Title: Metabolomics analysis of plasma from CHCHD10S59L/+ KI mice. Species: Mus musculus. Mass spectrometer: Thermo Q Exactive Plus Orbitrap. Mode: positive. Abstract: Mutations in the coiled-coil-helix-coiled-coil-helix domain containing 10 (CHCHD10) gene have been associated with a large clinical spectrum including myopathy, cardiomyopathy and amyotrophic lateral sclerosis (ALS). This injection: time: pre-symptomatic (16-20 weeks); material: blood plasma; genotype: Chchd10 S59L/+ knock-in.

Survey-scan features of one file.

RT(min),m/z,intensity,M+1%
1.65,174.055,5.6e5,-
1.65,359.255,5.2e5,-
1.65,333.149,4.8e5,-
1.65,482.361,3.8e5,-
1.65,436.282,3.6e5,-
1.65,450.298,3.6e5,-
1.66,184.134,2.3e6,10
1.66,464.350,1.8e6,29
1.66,305.223,1.5e6,21
1.66,289.181,1.3e6,-
1.66,147.056,7.0e5,-
1.66,468.381,6.9e5,30
1.66,142.159,4.8e5,-
1.66,271.170,4.4e5,-
1.66,373.235,4.4e5,-
1.66,528.366,4.4e5,-
1.66,399.298,4.4e5,-
1.66,125.016,4.0e5,-
1.66,271.130,4.0e5,-
1.66,258.134,3.8e5,-
1.66,261.088,3.3e5,-
1.66,166.123,3.2e5,-
1.66,255.171,6.5e5,-
1.66,254.103,5.6e5,-
1.66,227.212,3.3e5,-
1.67,332.135,6.7e5,-
1.67,464.285,6.1e5,-
1.67,185.165,5.3e5,-
1.67,174.059,4.2e5,-
1.67,261.186,4.0e5,-
1.67,157.134,3.9e5,-
1.67,460.355,3.8e5,-
1.67,175.087,1.8e6,-
1.67,494.360,1.2e6,28
1.67,182.129,4.9e5,-
1.67,132.045,4.8e5,-
1.67,184.047,4.0e5,-
1.67,245.078,1.8e6,10
1.67,379.216,1.3e6,23
1.67,151.116,8.1e5,-
1.67,255.044,4.7e5,-
1.67,158.060,4.5e5,-
1.67,96.009,4.4e5,-
1.67,243.102,4.1e5,-
1.67,133.050,3.4e5,-
1.68,436.162,2.2e6,27
1.68,228.124,1.9e6,11
1.68,252.160,9.1e5,-
1.68,175.076,4.6e5,-
1.68,315.229,4.3e5,-
1.68,130.066,3.8e5,-
1.68,247.108,2.1e6,17
1.68,210.113,1.5e6,14
1.68,287.161,5.2e5,-
1.68,147.081,3.7e5,-
1.69,251.078,1.4e6,-
1.69,129.066,1.1e6,-
1.69,147.077,5.3e5,-
1.69,223.145,3.5e5,-
1.69,240.124,3.5e5,-
1.69,114.056,1.2e6,-
1.69,71.050,5.4e5,-
1.69,165.091,4.2e5,-
1.70,204.124,8.9e5,-
1.70,151.006,7.4e5,-
1.70,132.066,5.2e5,-
1.70,124.053,3.7e5,-
1.70,208.065,3.3e5,-
1.70,351.193,1.0e6,26
1.70,311.104,6.9e5,-
1.70,225.160,5.0e5,-
1.70,130.050,3.3e5,-
1.71,251.091,5.8e5,-
1.71,225.124,3.3e5,-
1.71,215.176,1.3e6,16
1.71,815.579,8.5e5,51
1.71,274.148,6.9e5,-
1.71,246.134,5.7e5,-
1.72,355.224,2.4e6,21
1.72,298.098,2.2e6,-
1.72,218.139,7.9e5,-
1.72,227.128,7.9e5,-
1.72,297.145,6.4e5,-
1.72,199.145,6.3e5,-
1.72,291.208,3.5e5,-
1.72,406.209,6.5e5,18
1.72,279.081,4.8e5,-
1.72,121.065,3.7e5,-
1.73,447.094,7.7e5,24
1.73,492.345,4.5e5,26
1.73,259.108,1.6e6,-
1.73,209.118,1.1e6,-
1.73,151.076,9.7e5,-
1.73,319.170,4.2e5,-
1.73,226.108,3.6e5,-
1.73,216.124,3.3e5,-
1.74,168.102,1.1e6,-
1.74,102.056,4.9e5,-
1.75,138.092,4.2e5,-
1.75,123.081,1.2e6,10
